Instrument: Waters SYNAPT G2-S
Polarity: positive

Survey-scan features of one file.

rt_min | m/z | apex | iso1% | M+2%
9.79 | 305.157 | 4.0e2 | - | -
9.79 | 216.129 | 3.9e2 | - | -
9.79 | 313.163 | 3.6e2 | - | -
9.79 | 137.072 | 3.3e2 | - | -
9.79 | 271.114 | 3.1e2 | - | -
9.79 | 703.545 | 2.4e2 | - | -
9.87 | 413.323 | 2.6e3 | 34 | -
9.87 | 349.272 | 6.2e2 | - | -
9.87 | 137.108 | 6.0e2 | - | -
9.87 | 332.331 | 4.8e2 | - | -
9.87 | 164.108 | 2.7e2 | - | -
9.92 | 271.154 | 5.4e2 | - | -
9.92 | 343.170 | 2.9e2 | - | -
9.92 | 310.201 | 2.7e2 | - | -
9.92 | 168.113 | 2.2e2 | - | -
9.92 | 267.156 | 1.7e2 | - | -
10.00 | 243.121 | 8.2e2 | - | -
10.00 | 271.152 | 6.5e2 | - | -
10.00 | 136.112 | 6.3e2 | - | -
10.00 | 193.132 | 4.1e2 | - | -
10.00 | 323.183 | 2.4e2 | - | -
10.00 | 188.118 | 2.2e2 | - | -
10.00 | 237.108 | 2.0e2 | - | -
10.00 | 305.244 | 1.9e2 | - | -
10.00 | 326.378 | 1.8e2 | - | -
10.00 | 206.190 | 1.7e2 | - | -
10.06 | 274.170 | 3.5e2 | - | -
10.06 | 226.950 | 3.4e2 | - | -
10.06 | 824.759 | 3.1e2 | - | -
10.06 | 178.134 | 2.5e2 | - | -
10.06 | 135.093 | 2.3e2 | - | -
10.06 | 351.254 | 2.1e2 | - | -
10.06 | 295.151 | 2.0e2 | - | -
10.06 | 617.426 | 1.9e2 | - | -
10.06 | 327.249 | 1.4e2 | - | -
10.12 | 363.250 | 1.6e3 | - | -
10.12 | 230.142 | 1.0e3 | 19 | -
10.12 | 226.160 | 3.4e2 | - | -
10.12 | 309.167 | 2.8e2 | - | -
10.12 | 176.118 | 2.6e2 | - | -
10.12 | 259.154 | 2.1e2 | - | -
10.19 | 427.338 | 6.9e2 | - | -
10.19 | 471.364 | 5.9e2 | - | -
10.19 | 302.143 | 2.2e2 | - | -
10.19 | 206.153 | 1.8e2 | - | -
10.19 | 316.181 | 1.6e2 | - | -
10.25 | 383.312 | 6.0e2 | - | -
10.25 | 125.091 | 5.8e2 | - | -
10.25 | 180.102 | 2.7e2 | - | -
10.25 | 167.081 | 2.6e2 | - | -
10.25 | 167.119 | 2.6e2 | - | -
10.25 | 272.193 | 2.3e2 | - | -
10.25 | 295.188 | 2.3e2 | - | -
10.25 | 359.205 | 2.2e2 | - | -
10.25 | 194.122 | 1.9e2 | - | -
10.33 | 582.403 | 6.1e2 | - | -
10.33 | 829.722 | 6.0e2 | - | -
10.33 | 147.091 | 2.9e2 | - | -
10.33 | 180.115 | 2.6e2 | - | -
10.33 | 225.110 | 2.2e2 | - | -
10.33 | 262.132 | 2.0e2 | - | -
10.33 | 171.120 | 2.0e2 | - | -
10.38 | 577.370 | 5.0e2 | - | -
10.38 | 255.121 | 4.8e2 | - | -
10.38 | 803.702 | 3.9e2 | - | -
10.38 | 191.129 | 2.2e2 | - | -
10.38 | 772.608 | 2.1e2 | - | -
10.38 | 175.123 | 2.0e2 | - | -
10.46 | 524.359 | 8.2e2 | - | -
10.46 | 111.092 | 7.2e2 | - | -
10.46 | 375.214 | 4.3e2 | - | -
10.46 | 220.112 | 2.0e2 | - | -
10.46 | 172.112 | 1.9e2 | - | -
10.46 | 134.097 | 1.8e2 | - | -
10.46 | 244.122 | 1.1e2 | - | -
10.52 | 350.255 | 3.7e2 | - | -
10.52 | 301.164 | 3.6e2 | - | -
10.52 | 829.704 | 3.3e2 | - | -
10.52 | 310.201 | 2.7e2 | - | -
10.52 | 830.718 | 2.2e2 | - | -
10.52 | 249.110 | 1.9e2 | - | -
10.52 | 259.151 | 1.6e2 | - | -
10.52 | 149.071 | 1.2e2 | - | -
10.58 | 149.023 | 6.0e2 | - | -
10.58 | 166.098 | 5.7e2 | - | -
10.58 | 191.104 | 2.6e2 | - | -
10.58 | 591.383 | 2.3e2 | - | -
10.58 | 715.658 | 2.0e2 | - | -
10.58 | 579.525 | 1.3e2 | - | -
10.65 | 393.297 | 2.5e3 | - | -
10.65 | 823.749 | 3.0e2 | - | -
10.65 | 551.501 | 2.9e2 | - | -
10.65 | 277.104 | 2.9e2 | - | -
10.65 | 272.153 | 2.2e2 | - | -
10.65 | 280.099 | 2.2e2 | - | -
10.65 | 553.375 | 2.0e2 | - | -
10.65 | 214.109 | 1.8e2 | - | -
10.65 | 231.137 | 1.8e2 | - | -
10.65 | 400.985 | 1.0e2 | - | -
10.71 | 355.070 | 5.6e2 | - | -
10.71 | 277.178 | 2.7e2 | - | -
10.71 | 204.122 | 1.6e2 | - | -
10.71 | 271.114 | 1.6e2 | - | -
10.71 | 252.198 | 1.4e2 | - | -
10.79 | 239.092 | 2.6e2 | - | -
10.79 | 194.129 | 1.7e2 | - | -
10.79 | 399.247 | 1.6e2 | - | -
10.84 | 125.083 | 1.5e3 | - | -
10.84 | 341.268 | 3.2e2 | - | -
10.84 | 161.107 | 2.9e2 | - | -
10.84 | 229.156 | 2.4e2 | - | -
10.84 | 179.126 | 2.0e2 | - | -
10.84 | 162.128 | 1.9e2 | - | -
10.84 | 203.130 | 1.6e2 | - | -
10.84 | 294.174 | 1.5e2 | - | -
10.92 | 311.126 | 6.7e2 | - | -
10.92 | 110.071 | 5.4e2 | - | -
10.92 | 150.103 | 5.2e2 | - | -
10.92 | 273.095 | 4.4e2 | - | -
10.92 | 201.109 | 3.8e2 | - | -
10.92 | 206.190 | 2.2e2 | - | -
10.92 | 252.123 | 2.0e2 | - | -
10.92 | 166.108 | 1.9e2 | - | -
10.92 | 155.118 | 1.8e2 | - | -
10.92 | 272.192 | 1.7e2 | - | -
10.92 | 237.171 | 1.6e2 | - | -
10.92 | 181.135 | 1.1e2 | - | -
10.98 | 281.051 | 5.3e2 | - | -
10.98 | 247.167 | 5.0e2 | - | -
10.98 | 313.162 | 2.5e2 | - | -
10.98 | 214.254 | 2.1e2 | - | -
10.98 | 577.124 | 1.8e2 | - | -
10.98 | 249.111 | 1.3e2 | - | -
11.03 | 271.168 | 3.0e2 | - | -
11.03 | 221.163 | 2.5e2 | - | -
11.03 | 150.089 | 1.7e2 | - | -
11.11 | 441.297 | 2.0e3 | 31 | -
11.11 | 125.108 | 3.1e2 | - | -
11.11 | 164.143 | 2.8e2 | - | -
11.11 | 148.112 | 2.5e2 | - | -
11.11 | 164.108 | 2.3e2 | - | -
11.11 | 188.119 | 2.1e2 | - | -
11.11 | 160.098 | 2.0e2 | - | -
11.11 | 173.108 | 1.9e2 | - | -
11.11 | 134.096 | 1.7e2 | - | -
11.11 | 178.098 | 1.7e2 | - | -
11.11 | 262.136 | 1.3e2 | - | -
11.11 | 174.091 | 1.2e2 | - | -
11.17 | 317.118 | 2.7e2 | - | -
11.17 | 137.071 | 2.1e2 | - | -
11.17 | 141.103 | 1.9e2 | - | -
11.17 | 153.103 | 1.8e2 | - | -
11.17 | 243.159 | 1.5e2 | - | -
11.17 | 176.144 | 1.3e2 | - | -
11.25 | 332.331 | 4.1e2 | - | -
11.25 | 201.112 | 3.1e2 | - | -
11.25 | 230.246 | 2.7e2 | - | -
11.25 | 399.306 | 1.8e2 | - | -
11.25 | 327.178 | 1.8e2 | - | -
11.25 | 443.331 | 1.8e2 | - | -
11.25 | 132.080 | 1.6e2 | - | -
11.30 | 817.663 | 2.3e2 | - | -
11.30 | 228.232 | 1.8e2 | - | -
11.30 | 159.093 | 1.7e2 | - | -
11.30 | 361.238 | 1.6e2 | - | -
11.30 | 165.101 | 1.2e2 | - | -
11.30 | 248.235 | 1.2e2 | - | -
11.30 | 107.072 | 8.9e1 | - | -
11.38 | 576.509 | 1.0e3 | - | -
11.38 | 136.021 | 4.0e2 | - | -
11.38 | 151.087 | 3.1e2 | - | -
11.38 | 343.173 | 2.9e2 | - | -
11.38 | 179.118 | 2.4e2 | - | -
11.38 | 273.131 | 2.2e2 | - | -
11.38 | 503.106 | 2.1e2 | - | -
11.38 | 207.032 | 1.9e2 | - | -
11.38 | 277.105 | 1.8e2 | - | -
11.38 | 149.071 | 1.7e2 | - | -
11.44 | 493.349 | 8.6e2 | - | -
11.44 | 331.213 | 2.7e2 | - | -
11.44 | 149.108 | 2.6e2 | - | -
11.44 | 521.381 | 1.3e2 | - | -
11.44 | 168.114 | 1.2e2 | - | -
11.44 | 289.178 | 1.2e2 | - | -
11.44 | 368.426 | 1.0e2 | - | -
11.49 | 549.492 | 3.7e2 | - | -
11.49 | 285.130 | 3.7e2 | - | -
11.49 | 311.257 | 2.9e2 | - | -
11.49 | 216.127 | 2.8e2 | - | -
11.49 | 267.000 | 2.6e2 | - | -
11.49 | 309.204 | 2.5e2 | - | -
11.49 | 207.097 | 2.2e2 | - | -
11.49 | 310.203 | 2.1e2 | - | -
11.49 | 357.069 | 1.6e2 | - | -
11.49 | 245.154 | 9.4e1 | - | -
11.57 | 158.097 | 6.8e2 | - | -
11.57 | 130.065 | 3.7e2 | - | -
11.57 | 640.444 | 3.3e2 | - | -
11.57 | 366.139 | 3.3e2 | - | -
11.63 | 661.462 | 8.0e2 | - | -
11.63 | 843.685 | 3.5e2 | - | -
11.63 | 180.113 | 3.2e2 | - | -
11.63 | 175.098 | 2.6e2 | - | -
11.63 | 399.251 | 1.9e2 | - | -
11.63 | 136.075 | 1.7e2 | - | -
11.70 | 355.283 | 3.9e2 | - | -
11.70 | 239.092 | 2.4e2 | - | -
11.70 | 293.207 | 2.3e2 | - | -
11.70 | 241.177 | 2.1e2 | - | -
11.70 | 299.181 | 1.6e2 | - | -
11.70 | 270.279 | 1.6e2 | - | -
11.70 | 413.322 | 1.6e2 | - | -
11.70 | 206.129 | 1.2e2 | - | -
11.76 | 393.299 | 3.5e2 | - | -
11.76 | 178.160 | 2.3e2 | - | -
11.76 | 171.119 | 2.0e2 | - | -
11.76 | 283.226 | 2.0e2 | - | -
11.76 | 192.175 | 1.9e2 | - | -
11.76 | 180.102 | 1.8e2 | - | -
11.76 | 237.167 | 1.7e2 | - | -
11.76 | 405.173 | 1.4e2 | - | -
11.84 | 469.327 | 5.5e2 | - | -
11.84 | 301.073 | 4.6e2 | 30 | -
11.84 | 192.114 | 2.7e2 | - | -
11.84 | 262.181 | 2.3e2 | - | -
11.84 | 134.097 | 2.1e2 | - | -
11.84 | 174.104 | 1.8e2 | - | -
11.84 | 202.135 | 1.4e2 | - | -
11.84 | 179.093 | 1.4e2 | - | -
11.84 | 284.333 | 1.4e2 | - | -
11.84 | 209.013 | 1.3e2 | - | -
11.89 | 215.089 | 4.2e2 | - | -
11.89 | 361.147 | 2.6e2 | - | -
11.89 | 226.159 | 2.5e2 | - | -
11.89 | 191.104 | 2.2e2 | - | -
11.89 | 843.669 | 1.8e2 | - | -
11.89 | 329.155 | 1.8e2 | - | -
11.89 | 355.291 | 1.4e2 | - | -
11.89 | 307.152 | 1.3e2 | - | -
11.89 | 221.075 | 1.1e2 | - | -
11.95 | 315.180 | 5.0e2 | - | -
11.95 | 138.091 | 2.1e2 | - | -
11.95 | 184.112 | 1.8e2 | - | -
11.95 | 218.129 | 1.8e2 | - | -
12.01 | 337.107 | 4.0e2 | - | -
12.01 | 258.137 | 2.9e2 | - | -
12.01 | 221.115 | 2.0e2 | - | -
12.01 | 311.147 | 1.7e2 | - | -
12.01 | 172.152 | 1.4e2 | - | -
12.07 | 357.146 | 8.9e2 | 18 | -
12.07 | 154.098 | 2.5e2 | - | -
12.07 | 153.114 | 2.1e2 | - | -
12.07 | 181.111 | 1.5e2 | - | -
12.07 | 172.098 | 1.4e2 | - | -
12.07 | 150.066 | 1.4e2 | - | -
12.14 | 613.179 | 6.6e2 | - | -
12.14 | 245.135 | 4.2e2 | - | -
12.14 | 313.236 | 3.0e2 | - | -
12.14 | 309.204 | 2.9e2 | - | -
12.14 | 259.152 | 2.8e2 | - | -
12.14 | 265.141 | 2.6e2 | - | -
12.14 | 341.021 | 2.5e2 | - | -
12.14 | 194.129 | 2.3e2 | - | -
12.14 | 295.152 | 2.3e2 | - | -
12.14 | 130.159 | 2.3e2 | - | -
12.14 | 803.691 | 2.0e2 | - | -
12.14 | 172.112 | 1.9e2 | - | -
12.14 | 163.086 | 1.3e2 | - | -
12.20 | 355.070 | 6.0e2 | - | -
12.20 | 745.592 | 3.9e2 | - | -
12.20 | 199.096 | 2.5e2 | - | -
12.20 | 166.111 | 2.0e2 | - | -
12.20 | 345.188 | 1.6e2 | - | -
12.20 | 164.093 | 1.5e2 | - | -
12.20 | 271.168 | 1.4e2 | - | -
12.20 | 313.158 | 1.1e2 | - | -
12.20 | 430.087 | 1.1e2 | - | -
12.26 | 201.074 | 7.4e2 | - | -
12.26 | 180.081 | 2.5e2 | - | -
12.26 | 201.109 | 2.4e2 | - | -
12.26 | 190.134 | 2.2e2 | - | -
12.26 | 824.764 | 1.9e2 | - | -
12.26 | 204.124 | 1.9e2 | - | -
12.26 | 291.192 | 1.9e2 | - | -
12.26 | 279.158 | 1.8e2 | - | -
12.26 | 277.141 | 1.6e2 | - | -
12.26 | 415.039 | 1.5e2 | - | -
12.26 | 167.080 | 1.4e2 | - | -
12.26 | 199.092 | 1.3e2 | - | -
12.33 | 684.200 | 2.2e3 | 63 | 63
12.33 | 171.150 | 1.1e3 | - | -
12.33 | 801.687 | 9.0e2 | - | -
12.33 | 604.534 | 6.4e2 | - | -
12.33 | 341.017 | 2.9e2 | - | -
12.33 | 550.624 | 2.1e2 | - | -
12.33 | 429.088 | 2.1e2 | - | -
12.33 | 152.082 | 1.9e2 | - | -
12.33 | 414.270 | 1.8e2 | - | -
12.33 | 758.219 | 1.6e2 | - | -
12.33 | 310.202 | 1.3e2 | - | -
12.39 | 150.090 | 3.3e2 | - | -
12.39 | 220.113 | 2.3e2 | - | -
12.39 | 771.611 | 1.8e2 | - | -
12.39 | 400.984 | 1.3e2 | - | -
12.47 | 317.121 | 4.4e2 | - | -
12.47 | 355.288 | 3.6e2 | - | -
12.47 | 604.529 | 3.5e2 | - | -
12.47 | 163.124 | 2.6e2 | - | -
12.47 | 579.523 | 2.6e2 | - | -
12.47 | 133.063 | 2.0e2 | - | -
12.47 | 214.114 | 1.8e2 | - | -
12.52 | 315.177 | 6.4e2 | - | -
12.52 | 187.095 | 3.9e2 | - | -
12.52 | 176.118 | 3.8e2 | - | -
12.52 | 385.292 | 3.8e2 | - | -
12.52 | 149.109 | 3.1e2 | - | -
12.52 | 191.129 | 2.5e2 | - | -
12.52 | 323.182 | 2.5e2 | - | -
12.52 | 162.129 | 2.2e2 | - | -
12.52 | 336.128 | 1.9e2 | - | -
12.52 | 121.077 | 1.6e2 | - | -
12.60 | 301.144 | 5.0e2 | - | -
12.60 | 185.115 | 4.9e2 | - | -
12.60 | 152.119 | 4.1e2 | - | -
12.60 | 231.135 | 1.9e2 | - | -
12.60 | 579.529 | 1.9e2 | - | -
12.60 | 272.156 | 1.8e2 | - | -
12.60 | 361.247 | 1.8e2 | - | -
12.60 | 207.101 | 1.7e2 | - | -
12.66 | 144.081 | 4.1e2 | - | -
12.66 | 178.134 | 2.9e2 | - | -
12.66 | 289.126 | 2.8e2 | - | -
12.71 | 685.434 | 1.1e3 | - | -
12.71 | 629.320 | 4.8e2 | - | -
12.71 | 658.680 | 2.7e2 | - | -
12.71 | 166.109 | 2.1e2 | - | -
12.71 | 608.367 | 2.0e2 | - | -
12.71 | 257.100 | 2.0e2 | - | -
12.71 | 190.109 | 1.9e2 | - | -
12.71 | 232.169 | 1.6e2 | - | -
12.71 | 341.192 | 1.3e2 | - | -
12.79 | 663.452 | 1.1e3 | - | -
12.79 | 624.696 | 5.8e2 | - | -
12.79 | 610.018 | 5.7e2 | - | -
12.79 | 287.146 | 3.5e2 | - | -
12.79 | 593.696 | 3.4e2 | - | -
12.79 | 280.099 | 3.1e2 | - | -
12.79 | 175.125 | 3.0e2 | - | -
12.79 | 592.377 | 2.7e2 | - | -
12.79 | 678.678 | 2.3e2 | - | -
12.79 | 165.103 | 2.3e2 | - | -
12.79 | 637.720 | 2.0e2 | - | -
12.79 | 207.124 | 2.0e2 | - | -
12.79 | 228.233 | 2.0e2 | - | -
12.79 | 134.097 | 2.0e2 | - | -
12.85 | 179.065 | 1.1e3 | 13 | -
12.85 | 595.345 | 7.6e2 | 75 | -
12.85 | 581.005 | 6.9e2 | - | -
12.85 | 623.376 | 4.6e2 | - | -
12.85 | 549.667 | 3.6e2 | 99 | -
12.85 | 441.298 | 3.2e2 | - | -
12.85 | 644.002 | 2.9e2 | 108 | -
12.85 | 229.105 | 2.8e2 | - | -
12.85 | 579.021 | 2.5e2 | 156 | -
12.93 | 565.994 | 9.7e2 | 57 | -
12.93 | 793.971 | 6.4e2 | - | -
12.93 | 551.323 | 5.3e2 | 112 | -
12.93 | 815.487 | 4.5e2 | 84 | -
12.93 | 599.971 | 3.8e2 | - | -
12.93 | 768.981 | 3.7e2 | - | -
12.93 | 536.648 | 3.7e2 | 83 | -
12.93 | 534.994 | 2.8e2 | - | -
12.93 | 837.502 | 2.3e2 | 83 | -
12.93 | 120.081 | 2.0e2 | - | -
12.93 | 808.391 | 1.8e2 | 146 | -
12.93 | 326.379 | 1.4e2 | - | -
12.98 | 844.443 | 9.8e2 | 31 | -
12.98 | 749.444 | 8.3e2 | - | -
12.98 | 771.459 | 7.8e2 | 47 | -
12.98 | 354.285 | 5.3e2 | - | -
12.98 | 585.633 | 4.2e2 | - | -
12.98 | 844.940 | 4.0e2 | 75 | -
12.98 | 793.472 | 3.9e2 | - | -
12.98 | 830.413 | 3.9e2 | 67 | -
12.98 | 135.093 | 2.7e2 | - | -
12.98 | 153.102 | 2.5e2 | - | -
12.98 | 147.092 | 2.0e2 | - | -
12.98 | 167.092 | 2.0e2 | - | -
12.98 | 798.444 | 1.9e2 | - | -
13.06 | 467.204 | 2.5e3 | 20 | -
13.06 | 756.393 | 1.1e3 | 57 | -
13.06 | 800.416 | 1.1e3 | 63 | -
13.06 | 702.941 | 8.8e2 | - | -
13.06 | 822.424 | 8.3e2 | 74 | -
13.06 | 727.430 | 7.8e2 | 59 | -
13.06 | 683.404 | 7.6e2 | 66 | -
13.06 | 163.098 | 5.6e2 | - | -
13.06 | 808.406 | 4.8e2 | 55 | -
13.06 | 355.279 | 4.5e2 | - | -
13.06 | 289.152 | 4.5e2 | - | -
